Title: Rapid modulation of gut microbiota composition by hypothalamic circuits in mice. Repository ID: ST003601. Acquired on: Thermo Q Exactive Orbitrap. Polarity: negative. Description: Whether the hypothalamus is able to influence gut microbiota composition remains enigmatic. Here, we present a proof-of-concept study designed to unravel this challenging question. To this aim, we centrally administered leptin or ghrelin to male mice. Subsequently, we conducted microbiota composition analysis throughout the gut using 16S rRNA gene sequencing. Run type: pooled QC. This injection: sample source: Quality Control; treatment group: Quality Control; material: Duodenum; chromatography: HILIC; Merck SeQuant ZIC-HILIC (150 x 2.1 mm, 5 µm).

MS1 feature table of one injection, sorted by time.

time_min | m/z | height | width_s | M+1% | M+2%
20.91 | 300.902 | 3.8e4 | 125 | - | -
20.91 | 243.010 | 2.6e4 | 26 | - | -
20.96 | 144.068 | 4.5e4 | 106 | - | -
20.96 | 244.985 | 3.0e4 | 19 | - | -
21.02 | 91.028 | 3.9e5 | 32 | - | -
21.02 | 229.006 | 7.4e4 | 39 | - | -
21.02 | 114.021 | 4.8e4 | 32 | - | -
21.02 | 62.985 | 3.8e4 | 74 | - | -
21.02 | 160.041 | 3.1e4 | 19 | - | -
21.02 | 143.036 | 3.0e4 | 16 | - | -
21.07 | 68.996 | 4.0e5 | 52 | - | -
21.07 | 146.973 | 4.9e4 | 19 | - | -
21.07 | 136.036 | 4.8e4 | 61 | - | -
21.07 | 124.042 | 3.7e4 | 55 | - | -
21.07 | 191.930 | 3.2e4 | 39 | - | -
21.13 | 91.027 | 4.5e5 | 32 | - | -
21.13 | 90.980 | 3.3e5 | 48 | - | -
21.13 | 104.036 | 5.0e4 | 48 | - | -
21.13 | 128.879 | 3.7e4 | 65 | - | -
21.13 | 163.930 | 2.7e4 | 29 | - | -
21.18 | 134.048 | 4.6e5 | 615 | - | -
21.18 | 127.016 | 1.7e5 | 312 | - | -
21.18 | 181.038 | 7.3e4 | 55 | - | -
21.18 | 107.995 | 7.0e4 | 315 | - | -
21.18 | 119.036 | 5.5e4 | 36 | - | -
21.18 | 235.926 | 3.7e4 | 45 | - | -
21.18 | 158.992 | 3.3e4 | 23 | - | -
21.23 | 228.999 | 1.7e5 | 42 | - | -
21.23 | 346.056 | 2.6e4 | 19 | - | -
21.29 | 295.228 | 4.1e4 | 45 | - | -
21.29 | 68.014 | 2.6e4 | 29 | - | -
21.34 | 154.997 | 5.0e4 | 45 | - | -
21.34 | 175.026 | 2.9e4 | 32 | - | -
21.34 | 316.948 | 2.8e4 | 35 | - | -
21.39 | 158.980 | 7.9e4 | 19 | - | -
21.39 | 130.994 | 4.6e4 | 77 | - | -
21.39 | 453.286 | 3.2e4 | 48 | - | -
21.45 | 91.026 | 1.7e5 | 13 | - | -
21.45 | 92.035 | 1.1e5 | 615 | - | -
21.45 | 92.929 | 5.2e4 | 35 | - | -
